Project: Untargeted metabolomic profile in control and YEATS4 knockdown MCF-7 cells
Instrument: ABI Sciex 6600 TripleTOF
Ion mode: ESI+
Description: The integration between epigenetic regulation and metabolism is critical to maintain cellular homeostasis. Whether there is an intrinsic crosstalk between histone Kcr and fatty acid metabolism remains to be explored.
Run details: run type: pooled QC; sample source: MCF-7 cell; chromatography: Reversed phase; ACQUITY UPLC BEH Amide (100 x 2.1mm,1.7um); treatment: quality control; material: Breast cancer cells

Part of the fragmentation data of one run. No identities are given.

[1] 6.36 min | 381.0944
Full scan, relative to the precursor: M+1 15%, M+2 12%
[
70.058	4
104.106	4
106.101	4
110.069	4
130.058	4
133.048	9
147.085	9
149.048	4
159.856	4
164.027	9
169.028	4
170.029	4
170.939	4
179.043	9
180.018	4
181.092	9
182.032	9
191.086	4
196.003	4
201.012	9
214.127	4
216.013	4
225.102	4
233.067	9
291.008	9
305.096	9
365.112	100
381.092	32
]

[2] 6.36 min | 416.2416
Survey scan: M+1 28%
[
70.067	4
84.044	6
101.074	10
112.092	4
114.058	19
115.096	4
128.088	4
129.057	6
131.084	8
133.102	4
154.069	4
158.095	6
172.116	4
175.123	35
200.113	4
224.107	4
227.109	6
242.122	6
251.119	4
252.109	6
268.153	8
269.134	11
286.164	12
303.189	6
313.166	4
381.210	4
398.232	6
416.243	100
]

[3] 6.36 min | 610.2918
[
91.125	2
101.048	2
132.066	2
146.063	2
147.073	2
162.021	2
172.073	2
179.046	2
213.120	2
221.090	5
227.039	2
250.745	2
251.119	2
258.125	2
262.954	2
267.008	2
268.141	2
281.063	3
302.148	3
303.150	5
308.098	5
309.108	5
355.077	8
407.206	3
416.243	10
592.303	3
608.390	3
610.298	100
]

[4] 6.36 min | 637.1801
[
201.038	4
330.081	100
610.295	9
637.172	8
]

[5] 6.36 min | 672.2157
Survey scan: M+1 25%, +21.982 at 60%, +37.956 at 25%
[
62.090	5
63.913	5
122.030	5
147.083	5
200.992	5
212.169	5
222.960	5
236.085	5
237.231	5
268.040	5
301.088	5
305.057	5
308.110	5
311.152	5
312.065	5
330.086	100
364.988	5
365.128	10
374.751	5
396.398	5
399.245	5
407.226	5
425.843	5
469.273	10
472.176	5
502.266	5
539.032	10
637.292	10
]

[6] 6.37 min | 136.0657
[
43.006	4
43.924	4
44.042	4
45.049	4
46.010	4
51.041	4
52.977	4
56.935	4
59.023	4
59.945	4
61.894	4
63.970	4
65.012	9
67.034	4
68.034	4
74.031	4
74.927	4
76.027	9
77.017	4
77.911	4
82.042	4
91.054	9
92.026	18
94.045	13
104.037	4
109.056	13
119.038	100
136.068	23
]

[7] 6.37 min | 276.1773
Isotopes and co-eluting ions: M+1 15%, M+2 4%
[
44.050	5
56.053	5
60.057	26
70.066	47
72.085	20
74.062	41
84.045	9
86.062	5
98.071	5
100.080	22
101.071	5
102.099	5
112.088	12
113.075	9
114.104	5
115.091	18
116.073	38
130.105	7
144.080	5
146.083	18
156.071	5
158.097	21
164.079	5
173.100	5
175.125	100
213.139	7
232.150	13
259.147	5
]

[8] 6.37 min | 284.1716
[
70.066	100
110.077	9
113.072	6
116.072	6
118.035	6
126.060	6
137.058	6
175.123	9
187.116	54
213.145	6
]

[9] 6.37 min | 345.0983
[
56.040	13
70.067	26
81.046	13
82.069	13
84.082	26
98.985	39
124.986	13
129.893	13
130.092	13
136.071	13
138.039	13
138.981	13
142.050	52
143.035	13
144.064	13
152.967	13
154.983	26
156.087	13
168.012	39
179.001	26
181.066	26
181.990	52
226.075	39
253.036	26
283.056	26
310.060	39
328.075	26
345.103	100
]

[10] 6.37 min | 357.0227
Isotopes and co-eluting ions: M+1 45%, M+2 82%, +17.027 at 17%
[
70.067	14
84.082	10
97.079	10
98.088	10
99.098	10
102.060	10
129.108	10
130.052	10
142.088	14
143.087	62
147.118	10
152.078	10
157.105	14
160.062	47
165.027	10
187.082	10
197.965	10
201.098	24
206.996	14
209.023	10
247.100	97
253.007	26
267.024	58
295.016	14
296.998	49
311.016	100
355.024	14
357.021	61
]

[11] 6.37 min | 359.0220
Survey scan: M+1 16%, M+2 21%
[
70.070	13
86.065	13
99.093	19
102.055	13
104.108	19
105.113	13
114.058	13
116.073	13
123.057	13
132.069	19
141.112	6
142.075	13
143.085	72
160.064	50
184.080	19
185.080	25
199.956	19
201.094	38
240.973	13
246.200	13
247.105	69
255.007	25
269.021	32
296.996	13
299.000	75
313.014	100
357.023	13
359.023	72
]

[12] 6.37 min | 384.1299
[
136.066	4
162.083	5
188.063	4
206.073	4
234.073	9
252.083	100
384.135	4
]

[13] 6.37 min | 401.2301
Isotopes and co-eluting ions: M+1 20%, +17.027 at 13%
[
70.068	26
84.082	8
95.062	5
97.032	5
112.092	19
115.090	11
116.073	31
129.103	5
130.050	11
136.066	11
140.092	8
157.116	5
158.093	5
170.093	5
184.080	8
192.064	8
208.117	8
234.066	8
252.085	100
255.149	21
258.170	13
286.159	42
304.169	45
342.188	8
353.210	8
383.210	11
384.132	11
401.233	100
]

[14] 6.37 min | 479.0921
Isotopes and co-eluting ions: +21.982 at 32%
[
159.082	5
272.182	5
302.057	5
304.162	5
307.144	5
312.060	5
328.052	5
332.063	5
346.049	100
347.054	5
401.233	10
]

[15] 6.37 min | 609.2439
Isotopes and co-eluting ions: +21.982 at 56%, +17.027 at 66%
[
48.058	5
120.882	5
155.924	5
162.031	5
171.087	10
179.056	19
205.093	5
211.809	5
233.061	10
243.032	5
258.123	10
259.115	5
280.101	5
280.856	10
290.090	10
302.143	24
307.149	5
308.098	100
309.884	5
330.089	5
331.093	5
346.073	10
352.080	5
353.070	10
384.187	5
417.891	5
462.730	5
472.228	5
]

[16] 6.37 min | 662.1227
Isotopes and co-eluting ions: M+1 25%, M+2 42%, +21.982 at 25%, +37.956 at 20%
[
85.952	3
86.103	7
144.010	3
162.031	3
173.135	7
179.058	14
241.927	3
258.116	3
268.766	3
287.154	3
295.004	3
302.138	3
308.103	38
330.081	3
353.080	7
354.034	3
355.024	100
357.193	3
402.109	3
403.960	3
422.202	3
426.031	3
435.218	3
484.656	3
506.277	3
541.541	3
609.316	3
610.285	3
]

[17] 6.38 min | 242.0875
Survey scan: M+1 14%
[
60.081	7
71.075	9
80.980	4
86.098	100
98.980	7
99.980	4
104.110	33
106.992	10
109.009	4
125.004	22
137.008	44
164.997	5
166.069	49
183.015	5
184.083	63
224.076	4
]

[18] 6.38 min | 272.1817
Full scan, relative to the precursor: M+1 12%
[
60.057	11
70.067	100
83.061	11
84.047	11
86.102	11
98.062	16
98.985	11
100.079	11
112.092	22
114.058	11
115.090	11
116.075	27
125.005	16
151.054	22
154.976	11
158.098	11
166.072	11
166.997	11
175.127	32
178.990	11
180.090	11
181.990	16
184.080	22
198.993	16
213.127	22
238.124	22
255.160	11
272.182	22
]

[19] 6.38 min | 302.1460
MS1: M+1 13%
[
58.067	3
70.065	4
86.062	100
132.068	17
143.087	88
171.081	13
245.125	12
]

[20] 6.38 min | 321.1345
[
44.049	3
56.052	3
56.900	3
57.986	3
68.050	7
84.049	14
85.013	7
86.062	33
86.996	3
89.008	3
101.074	7
102.044	7
104.101	3
105.005	3
110.062	3
128.039	7
129.070	7
130.052	32
131.020	7
143.085	42
148.046	100
157.066	23
171.083	14
174.090	14
192.109	7
195.052	7
201.040	14
245.123	7
]

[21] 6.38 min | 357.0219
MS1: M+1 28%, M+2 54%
[
58.067	9
70.072	18
86.097	9
99.094	13
102.057	9
110.069	9
116.079	13
129.103	9
132.074	9
141.113	9
142.075	18
143.082	47
148.050	9
157.110	9
160.062	79
173.098	9
197.965	13
201.098	33
206.996	13
209.015	13
244.175	13
247.103	100
250.988	37
253.007	22
267.017	42
297.001	70
311.016	97
357.026	85
]

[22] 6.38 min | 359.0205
[
70.066	43
86.063	17
102.058	12
132.071	12
141.107	6
142.078	17
143.090	39
144.096	12
146.115	6
160.064	53
171.085	12
184.083	12
189.096	12
199.964	12
201.094	40
209.002	23
211.010	12
240.990	17
247.105	100
252.989	12
255.001	29
269.026	46
297.010	12
298.990	52
311.013	12
313.009	70
341.009	12
359.020	57
]

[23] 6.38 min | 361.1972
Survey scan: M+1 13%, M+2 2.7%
[
60.046	5
70.066	33
72.081	3
100.055	20
102.060	6
112.091	20
113.074	6
115.090	17
116.073	27
130.055	8
141.070	4
158.097	54
169.065	10
172.114	13
173.098	10
175.125	44
197.110	4
198.096	7
215.121	43
232.148	5
265.140	3
302.155	3
308.143	6
313.176	3
325.174	4
326.156	5
343.185	11
361.197	100
]

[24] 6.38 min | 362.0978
[
60.046	13
70.066	71
71.068	27
86.098	21
100.056	31
101.057	9
102.057	17
112.090	44
113.092	20
115.090	32
116.075	38
130.055	11
158.095	71
159.098	47
169.065	13
170.070	11
172.112	24
173.098	14
175.125	100
176.127	32
198.094	15
215.123	47
216.122	53
232.150	11
309.152	13
326.166	11
327.154	13
344.182	17
]

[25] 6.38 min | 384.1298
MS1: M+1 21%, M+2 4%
[
162.083	4
234.073	5
252.083	100
384.130	5
]

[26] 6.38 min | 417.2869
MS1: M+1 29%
[
60.081	3
70.067	1
84.081	2
86.099	3
113.087	1
129.105	1
130.090	6
136.063	1
147.112	1
162.080	1
175.147	1
188.059	1
189.163	16
201.130	1
203.152	1
216.941	1
227.113	1
229.128	1
234.070	1
245.116	2
252.078	14
258.150	1
269.141	1
275.137	1
287.173	2
384.135	2
399.277	2
417.285	100
]

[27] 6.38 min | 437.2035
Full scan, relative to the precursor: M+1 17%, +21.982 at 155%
[
84.049	15
87.057	22
88.040	6
96.049	6
120.072	6
126.060	100
130.052	9
136.043	6
138.057	15
153.073	6
175.076	9
182.049	6
186.087	6
188.108	9
189.171	23
199.086	6
200.071	9
204.090	22
216.104	34
217.086	52
234.120	21
282.122	6
294.958	6
417.282	91
419.167	6
]

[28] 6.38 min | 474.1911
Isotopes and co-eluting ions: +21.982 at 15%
[
327.136	100
345.148	6
474.191	5
]

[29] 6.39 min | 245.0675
[
52.054	10
53.037	10
58.999	10
70.070	48
71.062	12
80.059	12
84.049	59
86.062	12
96.045	12
97.014	12
99.061	24
102.966	12
105.012	12
114.041	12
116.076	48
124.010	12
129.075	12
139.011	12
142.038	100
144.008	12
160.043	10
160.839	10
161.049	10
170.035	24
177.978	12
183.080	24
199.068	12
209.059	12
]

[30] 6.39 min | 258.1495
[
60.082	7
86.098	22
104.110	100
125.002	31
166.069	7
184.078	10
]

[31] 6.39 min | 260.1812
[
60.082	7
70.068	14
84.045	4
86.098	18
98.978	15
104.110	100
105.113	4
106.120	3
114.071	5
115.090	4
125.004	25
166.071	5
173.102	4
184.082	16
229.134	3
]

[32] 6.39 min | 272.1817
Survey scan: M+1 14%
[
60.059	5
70.067	100
98.980	5
104.109	5
112.088	32
116.073	27
123.054	5
130.099	5
140.084	5
151.056	7
153.082	5
158.102	5
166.994	5
168.014	5
169.065	5
175.123	18
178.988	5
181.996	5
195.122	5
213.131	7
238.122	5
254.171	5
255.160	9
272.184	12
]

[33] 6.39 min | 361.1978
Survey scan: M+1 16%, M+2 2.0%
[
60.045	5
70.066	35
100.052	21
102.057	6
112.090	22
113.072	5
115.090	15
116.073	20
130.055	7
141.068	3
158.097	55
169.069	9
172.112	11
173.100	10
175.127	39
197.108	3
198.092	8
215.121	40
232.148	5
265.140	3
302.160	3
308.150	7
313.171	4
325.172	3
326.159	5
331.185	3
343.187	11
361.197	100
]

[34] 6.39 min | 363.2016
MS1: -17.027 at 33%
[
70.067	13
97.079	3
100.052	10
102.058	3
112.091	19
114.091	3
115.088	8
116.075	16
118.076	4
130.057	6
141.072	3
158.099	30
159.107	3
160.100	8
169.067	11
172.114	10
173.098	6
175.125	25
177.132	3
197.106	3
198.094	4
215.124	20
216.118	4
232.146	4
308.145	6
313.179	4
343.180	9
361.197	100
]

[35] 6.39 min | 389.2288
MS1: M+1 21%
[
70.067	25
84.082	25
129.060	25
130.062	33
142.105	8
146.088	16
147.118	25
152.077	8
157.082	8
158.106	8
171.114	8
175.129	96
177.076	8
179.047	8
187.114	41
188.181	8
197.140	25
208.907	8
211.123	8
215.146	25
239.151	16
257.171	16
260.218	16
274.189	100
348.047	16
363.198	25
371.242	25
389.229	58
]

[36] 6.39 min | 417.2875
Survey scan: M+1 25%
[
60.082	3
84.084	3
86.097	6
100.117	1
102.094	1
130.089	6
143.164	1
175.156	1
189.165	16
199.112	1
201.140	1
210.083	1
215.144	1
229.124	1
245.121	2
246.154	1
253.168	1
286.178	1
287.173	1
290.184	1
304.186	1
358.206	1
399.280	1
417.291	100
]

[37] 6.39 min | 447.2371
[
71.087	12
86.099	6
130.094	6
149.031	6
189.169	9
199.116	6
203.158	6
273.133	6
332.163	6
359.226	6
416.006	6
417.291	100
447.236	14
]

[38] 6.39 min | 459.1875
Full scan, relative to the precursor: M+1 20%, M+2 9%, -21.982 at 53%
[
123.057	7
129.107	2
143.033	2
155.044	1
156.076	1
158.060	1
225.087	2
226.079	4
239.070	4
243.103	6
256.106	2
277.138	3
312.135	2
314.152	2
339.146	8
340.127	2
344.193	2
354.053	2
358.140	16
360.143	2
362.183	2
374.656	2
397.179	5
415.166	4
432.850	2
441.184	4
442.162	2
459.191	100
]

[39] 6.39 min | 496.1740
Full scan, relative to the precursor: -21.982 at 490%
[
51.037	3
132.065	3
148.976	3
154.808	3
161.104	3
226.069	3
236.042	3
243.109	3
246.911	3
262.859	3
270.245	3
284.147	3
284.929	3
292.129	3
322.128	3
324.114	3
333.766	3
334.825	3
339.135	5
345.017	3
348.123	3
349.128	5
358.129	5
363.007	3
367.129	45
459.188	20
478.169	5
496.175	100
]

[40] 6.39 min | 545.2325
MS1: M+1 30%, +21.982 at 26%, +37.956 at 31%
[
70.066	12
129.103	12
141.125	6
147.090	6
153.047	6
155.081	6
157.102	6
158.056	6
171.114	6
173.068	6
183.086	6
186.108	6
192.127	6
194.119	6
199.116	6
201.098	12
231.900	6
327.131	100
330.076	18
332.158	12
347.248	12
367.137	12
390.036	12
399.240	12
411.238	12
496.181	23
501.319	12
527.340	29
]

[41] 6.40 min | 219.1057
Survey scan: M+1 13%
[
41.042	5
44.051	11
56.050	5
82.069	5
84.048	100
85.031	5
90.060	8
98.980	5
110.068	8
128.077	5
130.063	5
156.071	17
]

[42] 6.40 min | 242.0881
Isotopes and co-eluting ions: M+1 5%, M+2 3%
[
60.082	14
71.074	9
86.097	100
98.987	8
104.111	35
106.992	9
125.005	29
137.002	71
153.865	10
165.000	6
166.063	39
181.873	4
183.012	4
184.084	66
209.879	9
242.091	5
]

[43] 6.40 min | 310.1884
[
58.997	4
60.992	15
70.068	14
76.022	33
77.026	5
78.019	100
84.045	50
88.987	5
116.019	9
118.015	21
126.059	3
130.054	22
142.035	4
144.035	14
146.012	18
162.024	14
163.033	6
164.023	38
172.029	9
181.053	8
184.078	3
213.131	12
217.059	5
235.065	8
]

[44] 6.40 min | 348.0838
[
40.962	5
58.995	4
60.992	4
69.034	4
70.065	4
78.020	14
84.050	5
85.030	4
97.033	7
98.985	11
116.072	4
136.066	100
146.013	4
163.033	4
164.025	5
165.000	4
171.998	5
175.004	4
181.047	4
187.005	4
216.106	4
306.950	4
310.196	4
]

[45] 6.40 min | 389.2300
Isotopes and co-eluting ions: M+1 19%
[
43.000	6
57.070	6
60.059	13
70.066	44
72.085	13
98.982	6
116.078	6
119.041	6
122.075	6
123.058	13
127.088	6
129.105	19
130.065	6
133.099	6
135.091	6
136.069	13
147.124	6
151.019	6
158.102	19
175.127	25
187.116	47
215.109	13
273.131	13
274.205	100
328.215	13
348.055	13
372.198	13
389.231	50
]

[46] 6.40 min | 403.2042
[
70.067	100
112.093	26
114.062	26
116.076	17
129.019	17
131.083	9
139.016	9
148.057	17
157.084	9
158.093	17
159.079	9
169.025	9
170.042	9
171.122	35
175.119	26
176.123	9
181.096	17
199.120	26
205.098	17
254.153	17
255.111	17
256.135	17
272.094	17
273.133	17
306.148	26
344.175	17
385.194	17
386.196	17
]

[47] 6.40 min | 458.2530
[
70.065	4
84.046	4
112.091	6
115.088	4
116.079	4
129.108	4
152.042	4
155.086	2
156.082	4
157.084	2
158.099	2
172.112	4
173.105	4
187.078	4
197.116	8
214.129	4
244.094	6
255.160	6
308.140	4
315.194	4
316.168	4
326.159	4
343.185	10
360.159	8
361.200	8
403.232	4
440.240	4
458.255	100
]

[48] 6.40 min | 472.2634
[
50.895	11
129.105	100
130.089	22
142.040	11
155.086	11
169.142	22
195.081	11
197.132	11
201.012	11
209.102	11
211.123	11
213.106	11
216.830	22
223.128	11
226.138	11
227.116	11
238.074	11
242.028	11
244.138	33
246.035	11
246.147	11
254.160	11
259.106	22
276.128	33
357.188	22
375.217	22
455.281	22
458.255	84
]

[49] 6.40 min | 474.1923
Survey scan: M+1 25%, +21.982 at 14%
[
327.131	100
345.145	5
474.191	5
]

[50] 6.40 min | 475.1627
[
129.108	6
184.076	6
259.088	6
327.134	71
328.136	100
329.211	6
342.922	9
345.145	6
346.164	6
457.178	6
475.159	53
]

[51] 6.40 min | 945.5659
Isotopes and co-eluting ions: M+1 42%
[
100.125	6
127.072	6
136.127	6
175.043	6
178.207	6
212.118	12
218.164	6
235.024	6
256.874	6
266.166	6
308.103	6
311.368	6
327.134	6
328.146	12
346.659	6
355.112	6
368.347	6
460.273	6
475.180	12
475.284	6
561.381	6
594.944	6
617.252	6
638.177	12
666.162	6
713.344	6
724.781	6
945.566	100
]
